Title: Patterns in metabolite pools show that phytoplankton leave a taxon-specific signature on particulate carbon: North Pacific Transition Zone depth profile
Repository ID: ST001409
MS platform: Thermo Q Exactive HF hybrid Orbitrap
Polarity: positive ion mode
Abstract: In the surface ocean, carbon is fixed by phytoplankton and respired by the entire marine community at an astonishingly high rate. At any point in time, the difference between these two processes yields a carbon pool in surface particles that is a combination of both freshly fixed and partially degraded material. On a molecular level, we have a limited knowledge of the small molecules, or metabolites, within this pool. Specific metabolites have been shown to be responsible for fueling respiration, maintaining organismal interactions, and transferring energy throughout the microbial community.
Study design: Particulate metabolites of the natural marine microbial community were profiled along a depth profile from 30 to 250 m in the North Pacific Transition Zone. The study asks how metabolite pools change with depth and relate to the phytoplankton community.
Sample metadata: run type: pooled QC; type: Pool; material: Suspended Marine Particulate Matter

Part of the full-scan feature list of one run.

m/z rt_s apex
826.986 880 1.1e5
482.966 880 9.9e4
115.557 880 9.1e4
296.972 880 7.8e4
593.503 880 6.2e4
367.007 880 6.0e4
368.905 880 5.4e4
227.524 880 5.2e4
199.181 880 5.1e4
701.955 880 5.1e4
535.896 880 4.9e4
450.897 880 3.3e4
278.969 880 3.2e4
535.507 881 2.8e5
178.123 881 2.4e5
100.076 881 2.4e5
765.994 881 1.8e5
494.869 881 1.4e5
367.971 881 1.0e5
483.899 881 9.3e4
177.054 881 6.8e4
598.893 881 6.7e4
816.949 881 6.2e4
101.108 881 5.7e4
292.048 881 4.4e4
167.107 881 4.4e4
702.953 881 4.4e4
644.458 881 4.2e4
871.976 881 3.9e4
105.034 881 3.8e4
84.064 882 3.2e5
711.991 882 2.3e5
252.977 882 2.0e5
880.988 882 1.1e5
817.948 882 8.2e4
369.955 882 6.4e4
295.976 882 6.2e4
295.988 882 3.7e4
277.965 883 2.7e5
577.973 883 2.3e5
469.918 883 1.8e5
708.498 883 1.0e5
232.999 883 8.4e4
111.039 883 6.3e4
241.003 883 5.6e4
461.928 883 5.1e4
827.946 883 4.7e4
134.034 883 4.2e4
321.984 883 4.0e4
513.893 883 3.2e4
134.025 884 2.2e5
825.988 884 1.3e5
583.916 884 1.2e5
482.001 884 1.1e5
231.994 884 9.3e4
874.446 884 8.7e4
576.976 884 6.6e4
651.998 884 6.4e4
156.138 884 3.9e4
611.859 884 3.9e4
256.264 884 3.5e4
121.966 884 3.4e4
139.050 884 3.2e4
94.546 884 1.7e5
293.991 884 1.6e5
481.004 884 7.8e4
252.013 884 7.1e4
370.939 884 6.5e4
759.452 884 5.9e4
134.032 884 5.1e4
270.279 884 4.1e4
366.009 884 3.3e4
95.049 884 3.3e4
828.882 884 3.2e4
444.867 885 1.0e5
369.051 885 9.7e4
667.837 885 4.3e4
882.979 885 4.1e4
123.117 885 3.4e4
223.097 885 3.3e4
103.051 886 7.7e4
252.965 886 5.0e4
261.997 886 4.2e4
113.060 886 3.4e4
82.053 887 3.1e4
277.199 888 3.4e4
511.896 889 7.5e4
324.846 889 6.0e4
626.889 889 3.8e4
122.547 890 1.1e5
170.583 890 4.8e4
294.938 890 4.6e4
247.025 890 4.3e4
563.893 890 3.3e4
94.546 891 1.8e5
597.959 891 1.1e5
651.001 891 7.8e4
249.185 891 4.7e4
132.633 891 3.3e4
456.885 892 8.4e4
